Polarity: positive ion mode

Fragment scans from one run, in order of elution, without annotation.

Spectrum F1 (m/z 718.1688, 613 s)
# Mass	RA
716.484	779
716.410	217
716.155	964
715.813	999
715.490	512
714.990	122
714.396	138
669.453	192
641.423	154
525.349	154
505.329	116
495.031	122
389.250	122
371.238	154
331.230	210
309.279	132
273.196	132
215.137	163

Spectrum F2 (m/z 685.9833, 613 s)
# Mass	RA
684.473	489
684.353	591
682.985	999
682.576	550
682.491	958
671.378	509
668.000	816
659.778	632
647.436	591
626.734	448
398.832	489
377.188	612
339.207	612
309.260	550
183.061	469
176.787	530
175.135	428
117.093	489

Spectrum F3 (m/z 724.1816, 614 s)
# Mass	RA
720.816	224
720.716	307
720.418	238
686.436	943
685.441	999
681.788	238
668.502	272
582.370	182
558.369	224
524.357	238
506.320	210
429.279	286
315.196	238
217.085	272
203.130	189
178.899	182
132.987	182
117.087	286

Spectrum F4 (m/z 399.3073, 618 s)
# Mass	RA
399.310	999
397.185	119
358.990	36
355.982	45
344.234	36
331.189	43
286.921	34
282.979	49
261.125	42
220.043	49
219.027	36
209.054	43
187.982	43
179.104	38
137.050	52
133.972	40
89.070	61
75.945	34

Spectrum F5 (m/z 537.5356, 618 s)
# Mass	RA
537.540	665
534.361	59
504.369	57
503.357	114
489.810	71
375.061	98
367.144	57
366.270	59
302.009	62
300.310	57
299.304	247
283.279	288
282.279	999
281.300	197
251.121	80
229.065	78
205.081	59
124.941	59

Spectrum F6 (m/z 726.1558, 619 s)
# Mass	RA
726.166	999
724.153	70
723.991	76
723.640	66
723.388	83
719.469	105
718.840	70
687.445	70
686.451	114
685.439	466
557.089	81
345.222	72
325.220	79
306.207	131
267.176	74
214.135	87
186.124	76
81.030	72

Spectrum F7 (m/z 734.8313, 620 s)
# Mass	RA
734.828	999
733.029	148
731.509	171
728.497	176
644.804	125
640.417	148
637.387	139
566.117	134
516.332	125
493.655	148
452.276	125
368.927	139
330.903	130
305.159	130
247.151	157
243.155	176
215.144	139
175.139	125

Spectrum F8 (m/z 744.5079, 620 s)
# Mass	RA
744.510	999
742.871	500
742.238	246
741.719	238
741.606	238
741.528	444
726.168	515
685.405	254
623.435	341
611.935	222
522.686	309
350.327	222
314.992	230
301.691	230
273.117	246
215.149	222
161.131	262
117.097	246

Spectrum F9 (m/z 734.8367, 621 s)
# Mass	RA
734.826	999
730.579	115
727.840	118
720.495	156
719.845	92
681.455	92
621.418	92
567.245	92
467.310	107
361.240	101
356.932	144
312.189	101
285.856	101
267.173	101
248.162	92
244.167	110
215.147	90
186.126	104

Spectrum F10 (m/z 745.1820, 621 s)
# Mass	RA
745.172	999
743.517	118
743.318	147
743.182	155
742.838	155
742.180	118
740.746	147
646.334	167
601.021	122
578.629	126
525.358	114
380.737	143
330.207	102
306.205	118
301.708	184
177.116	110
144.982	135
97.057	102

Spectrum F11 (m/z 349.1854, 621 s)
# Mass	RA
349.184	999
347.162	91
343.061	35
333.168	32
331.195	32
261.179	51
247.132	27
207.080	37
198.079	27
193.093	43
178.074	30
170.985	32
154.966	30
149.127	51

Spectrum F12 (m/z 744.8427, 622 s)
# Mass	RA
744.847	999
742.502	88
741.796	77
741.129	69
727.168	69
725.831	105
725.488	66
715.483	64
464.845	75
449.105	64
329.171	69
322.141	56
313.209	62
237.217	56
218.056	58
215.148	54
195.800	54
107.964	69
